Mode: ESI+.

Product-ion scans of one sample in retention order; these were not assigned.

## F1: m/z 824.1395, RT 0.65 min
203.119 100
186.092 94
174.092 24
204.122 16
187.094 11
622.031 10
160.077 5
175.096 4
481.190 2
161.079 2
159.069 2
540.001 1
171.069 1
203.057 1

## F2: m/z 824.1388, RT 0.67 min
186.092 100
203.119 81
174.091 23
204.122 16
187.095 10
622.027 8
160.075 6
175.094 5
482.193 1
623.030 1
143.075 1
184.072 1
481.194 1

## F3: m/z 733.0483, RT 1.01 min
644.012 100
622.028 88
131.001 52
377.014 31
115.036 23
623.036 18
149.012 16
602.032 11

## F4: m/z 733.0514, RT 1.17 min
644.009 100
622.027 93
377.017 41
131.004 39
115.037 26
623.031 10
149.013 9
602.020 9
645.027 8
589.829 7

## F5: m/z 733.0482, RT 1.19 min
644.007 100
622.031 73
131.002 32
149.014 18
377.019 17
645.014 15
623.027 12
602.018 8

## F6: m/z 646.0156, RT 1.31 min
644.013 100
643.246 18
644.234 5
622.034 5
423.145 5

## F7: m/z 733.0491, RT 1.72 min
644.009 100
622.025 56
131.004 28
377.015 26
149.013 14
115.036 11
623.038 7
602.031 6

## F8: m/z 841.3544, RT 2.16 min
143.071 100
203.093 55
185.081 52
144.074 28
221.101 25
243.126 18
85.030 16
161.084 15
167.072 15
261.134 13
279.145 13
222.104 11
117.056 10
223.102 8
145.051 8
97.029 7
493.076 7
101.059 6

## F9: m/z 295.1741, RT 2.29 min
151.040 100
136.076 79
91.056 18
195.114 18
119.049 18
222.112 16
152.043 11
137.081 9
221.128 8
164.071 6
197.130 5
133.073 4
132.104 4
121.065 4
97.077 4
223.109 3
82.066 3
129.103 3

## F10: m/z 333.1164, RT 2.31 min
147.045 100
204.102 74
333.115 58
275.110 30
169.076 25
188.177 24
205.107 18
119.049 15
120.080 9
206.110 7
128.107 7
173.125 7
151.040 6
114.088 6
167.072 6
172.074 6
137.061 6
217.105 5

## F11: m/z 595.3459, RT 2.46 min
309.168 100
310.174 17
293.096 10
307.155 7
291.078 4
217.038 4
292.084 4
427.167 3
294.104 3
267.094 3
311.177 3
273.066 3
341.108 3
593.233 3
324.104 3
291.156 3
297.134 3
419.114 3

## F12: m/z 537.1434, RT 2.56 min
205.018 100
223.029 93
241.039 49
371.080 43
251.125 13
389.091 13
187.007 11
224.032 10
372.083 10
206.021 9
259.050 5
242.043 4
309.166 3
249.111 3
353.074 3
390.094 3
373.117 2
225.030 2

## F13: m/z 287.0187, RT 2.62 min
108.045 100
156.012 78
92.050 58
130.017 11
109.048 6
157.014 6
65.040 4
158.009 4
93.054 3
132.015 3
110.060 3
80.050 2
120.057 2
184.074 1

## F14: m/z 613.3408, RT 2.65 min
613.339 100
611.294 19
611.335 18
329.147 10
611.218 9
610.324 8
164.070 8
182.085 8
137.059 7
610.286 5
385.229 5
531.177 5
295.116 5
593.254 5
229.157 4
513.087 4
271.087 4
307.198 4

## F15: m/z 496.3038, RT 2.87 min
184.074 100
398.343 42
399.347 12
125.001 6
185.078 6
86.097 4
104.108 3
166.064 3
478.294 2
494.265 2
400.346 2
311.148 2
186.079 2
183.114 1
197.131 1
137.058 1
151.040 1
175.074 1

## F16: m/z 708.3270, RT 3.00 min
613.291 100
614.292 45
151.040 39
180.103 23
708.328 20
396.185 16
410.195 16
611.279 12
615.298 10
137.060 10
467.258 9
612.287 8
379.113 7
277.118 7
349.108 6
411.200 6
706.382 6
380.120 5

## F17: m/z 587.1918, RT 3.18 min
151.040 100
175.039 29
463.139 22
137.060 19
339.087 19
417.133 19
283.096 18
466.234 17
464.217 16
231.068 14
587.190 13
293.081 10
558.017 10
311.095 9
152.042 9
389.141 8
259.098 8
465.226 8

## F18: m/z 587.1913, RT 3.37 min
151.039 100
283.097 25
255.103 19
407.149 13
152.043 10
195.081 5
284.100 4
558.015 4
256.106 4
584.163 3
408.155 3
227.106 3
291.067 2
389.142 2
224.083 2
223.078 2
463.126 2
212.086 2

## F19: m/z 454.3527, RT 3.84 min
436.342 100
160.097 44
437.345 32
142.087 25
454.352 9
336.292 8
378.299 7
355.263 6
161.132 5
161.100 5
438.349 5
101.060 5
376.316 5
199.149 4
201.164 4
98.060 3
109.101 3
95.087 3

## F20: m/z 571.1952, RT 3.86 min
151.039 100
137.060 67
362.113 35
388.130 28
525.192 24
571.193 23
175.039 19
199.076 17
568.378 17
432.120 17
232.119 16
390.146 15
250.129 14
216.124 14
389.138 13
259.097 11
401.139 11
152.041 10

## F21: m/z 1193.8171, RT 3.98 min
413.266 100
414.270 26
803.541 14
804.545 8
415.272 4
805.548 2
431.277 2
605.395 1
605.896 1

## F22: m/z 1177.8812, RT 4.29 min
357.279 100
358.282 27
375.289 19
785.590 16
786.594 9
339.268 6
376.292 5
359.285 3
767.580 3
787.597 2
393.300 2
768.583 2
340.272 2

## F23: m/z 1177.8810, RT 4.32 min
357.279 100
358.282 26
375.289 17
785.590 11
339.268 6
786.593 6
376.292 4
359.285 4
373.273 3
767.580 2
355.263 2
393.299 2
340.272 2
783.574 2
787.597 1
768.585 1
243.211 1

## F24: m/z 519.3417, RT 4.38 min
519.341 100
141.066 55
123.055 47
517.350 37
417.311 14
501.328 8
103.038 8
431.245 6
142.069 6
502.335 6
516.349 5
124.059 5
355.213 4
95.085 4
418.313 4
459.320 3
449.254 3
373.224 3

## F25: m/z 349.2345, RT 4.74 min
349.234 100
311.189 20
293.180 11
185.010 9
329.199 8
189.005 8
289.214 6
309.148 6
307.136 6
327.165 6
184.984 5
170.994 5
174.992 5
195.070 4
167.036 4
312.197 3
199.026 3
143.001 3

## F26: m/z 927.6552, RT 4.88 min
335.189 100
353.199 58
317.178 56
595.401 52
613.411 30
631.422 28
596.405 20
336.192 17
341.206 14
614.413 12
354.202 12
632.425 12
318.182 11
371.209 8
597.407 5
337.194 4
615.416 2
337.148 2

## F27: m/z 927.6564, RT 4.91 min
335.189 100
353.199 63
317.180 59
595.400 43
613.411 27
631.420 25
336.193 19
596.406 17
318.179 12
614.414 11
341.202 11
354.200 10
371.211 8
632.428 7
337.187 6
597.411 6
332.142 5
419.276 5

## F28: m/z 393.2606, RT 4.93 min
393.260 100
333.151 10
390.337 10
391.334 8
335.187 8
293.182 7
133.099 6
107.084 6
320.294 5
81.071 5
170.994 5
374.300 4
107.047 4
185.009 4
217.194 4
329.203 4
129.069 4
335.151 4

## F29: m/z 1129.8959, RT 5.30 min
359.294 100
360.297 26
341.284 14
323.273 5
342.287 4
361.301 3
195.138 3
149.133 3
249.185 3
263.201 3
209.154 3
223.169 3
177.164 3
163.148 3
245.227 2
169.122 2
191.179 2
699.569 2

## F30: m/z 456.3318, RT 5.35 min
136.062 100
456.332 80
137.046 36
128.107 3
174.112 3
119.035 2
95.086 2
138.049 2
175.116 1
358.312 1

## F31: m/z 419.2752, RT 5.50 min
419.276 100
417.223 45
277.068 42
136.076 30
165.055 18
129.052 16
182.080 10
359.253 9
123.044 6
278.071 4
360.259 4
351.252 4
147.043 3
98.976 3
137.078 3
317.244 3
95.085 3
293.136 2

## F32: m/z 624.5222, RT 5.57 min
323.255 100
324.258 19
622.025 16
325.261 3
540.003 2

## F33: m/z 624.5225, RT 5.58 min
323.255 100
622.026 20
324.258 18
325.261 3
540.003 2

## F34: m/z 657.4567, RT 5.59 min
337.181 100
355.191 85
339.182 28
338.184 21
356.194 19
299.114 19
271.083 16
357.193 14
341.178 10
185.010 10
335.164 9
655.454 8
215.057 8
336.177 7
301.110 7
657.454 7
373.194 7
199.026 6

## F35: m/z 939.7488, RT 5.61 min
639.484 100
640.488 43
357.230 29
339.220 19
641.490 9
345.237 8
375.242 8
358.233 6
340.224 4
376.245 2
642.495 1
623.505 1
643.479 1
321.208 1

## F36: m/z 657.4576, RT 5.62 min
337.181 100
355.192 95
339.182 23
338.184 22
346.270 20
356.194 19
299.114 14
271.084 12
357.194 10
335.165 9
261.221 9
655.456 9
341.179 9
336.178 8
373.195 7
185.010 6
301.109 6
262.224 6

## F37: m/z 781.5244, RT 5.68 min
359.255 100
781.525 90
443.312 65
483.306 29
360.259 23
444.316 17
323.255 12
484.307 10
461.324 4
479.238 4
445.312 3
447.238 3
395.255 3
446.312 3
417.261 3
442.285 2
445.163 2
779.520 2

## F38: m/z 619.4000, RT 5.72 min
619.400 100
540.004 31
477.987 12
558.014 9
321.239 7
475.992 7
393.969 6
455.986 5
561.396 5
415.972 4
413.976 4
331.953 3
541.008 2
289.944 2
351.959 2
562.399 2
323.257 2
457.981 2

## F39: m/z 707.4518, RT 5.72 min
707.452 100
409.290 8
321.240 3
377.264 3
649.450 2
410.293 1
411.208 1
333.151 1
704.513 1
359.255 1
337.185 1
351.248 1
412.262 1
373.190 1
650.448 1
279.234 1
371.184 1
355.218 1

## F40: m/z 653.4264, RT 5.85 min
371.185 100
337.270 82
353.176 73
355.180 35
373.189 33
335.164 29
321.238 28
651.408 24
372.188 24
651.912 20
354.182 17
231.052 16
229.046 16
189.006 15
215.057 15
211.040 15
170.996 15
338.273 14

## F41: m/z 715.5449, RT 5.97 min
361.270 100
377.264 96
375.248 28
362.274 24
378.268 23
395.207 13
367.249 12
321.277 12
393.206 12
376.316 8
368.247 7
376.253 7
367.749 5
397.206 5
379.269 4
358.263 3
263.239 3
363.280 3

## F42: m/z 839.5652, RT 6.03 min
839.564 100
483.356 2
440.313 2
377.265 1
456.313 1
484.356 1
485.322 1
423.308 1
395.212 1
483.295 1
486.361 1
389.201 1
505.350 1
487.216 1
836.649 1
837.486 1

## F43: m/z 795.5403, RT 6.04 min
795.539 100
440.313 12
441.313 3
393.227 1
424.280 1
377.265 1
319.193 1
442.291 1
457.298 1
439.240 1
337.203 1
457.231 1
455.241 1
445.290 1
793.503 1

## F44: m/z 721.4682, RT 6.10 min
721.468 100
378.267 4
377.265 4
441.333 3
363.288 3
364.290 2
375.250 2
663.459 2
323.194 2
403.283 2
399.252 1
324.199 1
664.475 1
411.204 1
379.273 1
409.189 1
363.253 1
719.507 1

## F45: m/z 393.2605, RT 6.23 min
393.261 100
391.283 9
133.100 8
95.086 7
109.104 6
333.232 6
81.070 5
107.080 5
241.194 5
390.370 5
114.103 4
86.098 4

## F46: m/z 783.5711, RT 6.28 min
403.281 100
404.285 25
405.294 17
401.264 14
433.291 5
402.266 4
357.277 2
355.261 2
406.293 2
373.268 1
434.295 1

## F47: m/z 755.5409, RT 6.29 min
373.271 100
403.281 87
375.251 36
374.275 24
404.283 22
401.264 18
405.296 18
379.280 15
376.253 10
406.300 6
402.269 6
377.263 2
662.400 2
380.289 2
396.336 2
578.373 1
752.501 1
161.132 1

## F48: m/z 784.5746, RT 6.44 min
405.296 100
401.265 77
402.269 21
406.300 19
403.272 4
407.302 2
125.021 1
345.276 1
781.517 1

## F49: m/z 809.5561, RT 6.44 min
809.556 100
424.279 3
401.266 3
405.292 3
806.577 2
433.287 1
379.213 1
552.534 1
396.248 1
431.310 1
406.303 1
425.283 1
381.205 1
432.304 1
429.254 1
436.283 1
440.227 1
432.227 1

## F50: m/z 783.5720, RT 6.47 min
405.297 100
401.265 71
402.269 24
406.301 15
780.510 7
403.271 3
781.520 2
125.020 2
345.277 2
779.507 2
407.305 1

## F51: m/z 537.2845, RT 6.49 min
537.284 100
170.154 41
509.291 36
510.294 13
437.270 10
522.264 7
534.433 6
508.244 4
435.258 4
438.270 4
463.248 3
534.391 3
171.159 3
511.295 3
449.233 3
523.260 3
521.243 2
422.243 2

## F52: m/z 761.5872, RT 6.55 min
405.297 100
377.265 33
406.300 28
379.281 23
419.277 10
378.268 8
380.284 5
401.265 4
407.303 4
402.269 4
319.262 4
420.280 3
365.264 2
393.296 1
391.316 1
403.276 1

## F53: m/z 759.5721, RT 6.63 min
403.281 100
404.284 28
379.281 15
405.289 5
375.286 3
380.285 3
376.290 3
377.263 2
400.272 1

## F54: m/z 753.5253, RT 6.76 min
377.266 100
399.250 48
403.281 32
378.269 21
400.252 11
404.285 5
379.272 3
125.021 3
751.384 3
401.258 2
295.261 1
177.033 1

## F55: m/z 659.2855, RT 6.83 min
659.285 100
213.932 8
195.921 8
381.293 7
115.965 7
423.253 5
236.946 5
470.296 3
95.083 3
656.470 3
603.439 3
537.227 3
657.435 3
357.156 2
113.963 2
439.264 2
519.218 2
211.934 2

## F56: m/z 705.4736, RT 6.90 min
705.474 100
184.074 57
347.256 52
348.257 12
355.264 9
403.286 7
185.076 7
381.295 7
647.463 4
349.195 4
199.030 4
349.163 4
86.097 3
308.298 3
702.423 3
281.250 3
149.131 3
703.436 3

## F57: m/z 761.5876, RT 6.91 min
403.281 100
404.285 27
379.281 13
381.297 8
405.288 4
380.285 3
125.021 3
401.263 2
382.300 2

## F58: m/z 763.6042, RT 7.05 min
379.281 100
407.313 51
380.285 24
408.316 15
381.291 4
376.255 4
404.286 4
375.251 4
409.319 3
447.307 2
403.281 2
377.301 2
418.331 2
377.265 1
440.311 1
378.310 1
761.537 1

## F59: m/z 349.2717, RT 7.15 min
349.271 100
179.144 16
205.159 12
152.071 9
81.070 7
123.081 7
137.097 7
135.116 6
119.086 5
95.086 5
291.190 5
121.100 5
137.061 5

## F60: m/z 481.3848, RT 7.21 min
313.273 100
169.047 58
479.330 58
308.294 47
155.011 15
309.298 15
98.985 8
314.277 8
327.226 6
415.279 5
170.052 5
85.100 4
328.225 4
109.104 3
400.320 3
332.181 3
173.022 3
123.116 3

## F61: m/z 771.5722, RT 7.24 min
393.297 100
401.266 32
403.281 20
394.301 20
405.298 20
402.270 9
357.279 7
404.283 6
358.278 5
305.245 3
769.514 3
406.303 3
395.302 2
495.292 2
768.520 2
407.309 2
399.202 1
111.040 1

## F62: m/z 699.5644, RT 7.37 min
403.295 100
421.306 88
699.564 30
404.299 26
422.307 25
379.296 14
344.258 12
114.092 10
361.284 9
405.308 6
184.075 6
255.174 6
175.077 5
273.185 5
380.297 4
681.557 4
696.387 4
362.279 4

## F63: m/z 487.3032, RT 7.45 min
313.274 100
487.303 28
314.277 22
427.281 17
155.011 16
428.284 5
173.019 4
98.984 4
95.087 4
85.100 4
119.085 3
315.280 3
239.239 3
423.305 3
146.059 3
109.101 2
188.069 2
147.117 2

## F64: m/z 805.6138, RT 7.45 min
423.307 100
405.297 97
406.301 26
424.310 25
427.280 5
407.303 4
425.315 4
125.022 3
403.284 2
363.287 1
639.549 1
424.247 1
107.087 1
408.306 1

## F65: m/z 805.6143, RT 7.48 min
423.307 100
405.297 75
424.309 26
406.299 18
803.583 9
403.286 9
407.312 6
404.286 6
363.290 6
802.540 3
805.626 3
125.024 3
355.260 3

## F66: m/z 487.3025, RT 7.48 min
313.275 100
314.277 29
155.010 11
98.986 7
173.021 6
485.381 6
487.304 4
95.085 4
485.337 4
247.056 3
239.240 3
83.089 3
423.306 3
315.280 3
257.249 3
85.103 2
427.274 2
452.311 2

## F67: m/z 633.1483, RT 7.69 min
633.148 100
357.069 6
223.065 4
631.442 4
355.070 3
356.067 3
631.493 3
109.104 3
631.400 2
287.010 2
73.048 2
224.070 2
285.008 2
333.118 2
225.045 2
283.054 2
616.535 2
300.067 2

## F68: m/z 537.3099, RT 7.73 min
184.170 100
537.309 42
338.342 15
185.171 12
520.516 10
283.262 9
282.274 9
256.267 8
535.285 8
140.068 7
260.059 7
179.093 6
311.292 6
176.992 6
535.335 6
127.110 5
141.072 5
299.304 5

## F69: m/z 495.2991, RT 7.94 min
495.299 100
339.287 12
155.011 12
187.038 7
325.275 6
98.984 5
184.889 5
340.292 4

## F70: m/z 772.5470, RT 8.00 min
362.305 100
313.273 29
363.308 20
772.548 15
314.278 5
142.085 5
770.670 4
460.285 4
769.677 4
364.319 3
179.000 3
769.510 3
380.317 3
128.072 3
769.560 3
770.534 2
461.281 2
488.280 2

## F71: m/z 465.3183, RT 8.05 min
155.011 100
98.985 31
465.321 19
208.067 10
463.365 10
95.086 8
405.294 8
463.254 6
445.367 6
215.179 6
139.071 6
116.994 6
126.022 5

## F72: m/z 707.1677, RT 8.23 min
707.168 100
357.069 6
356.070 4
355.069 4
223.065 3
321.279 3
361.026 2
343.018 2
358.068 2
341.019 1
373.100 1
299.061 1
285.009 1
225.060 1
281.050 1
371.101 1
283.049 1
287.008 1

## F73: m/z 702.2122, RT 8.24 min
355.070 100
223.064 40
299.063 39
356.071 34
359.027 31
341.019 29
371.101 27
281.052 26
285.011 24
357.069 21
429.089 20
266.999 16
225.043 16
297.083 12
282.051 12
360.030 11
372.099 11
430.090 11

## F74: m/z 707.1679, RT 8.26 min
707.168 100
357.066 5
355.071 5
356.071 4
285.011 4
184.074 3
321.280 3
705.525 3
283.048 3
299.060 3
431.091 2
223.064 2
267.002 2
359.029 2
361.025 2
301.060 2
300.059 2
430.089 2
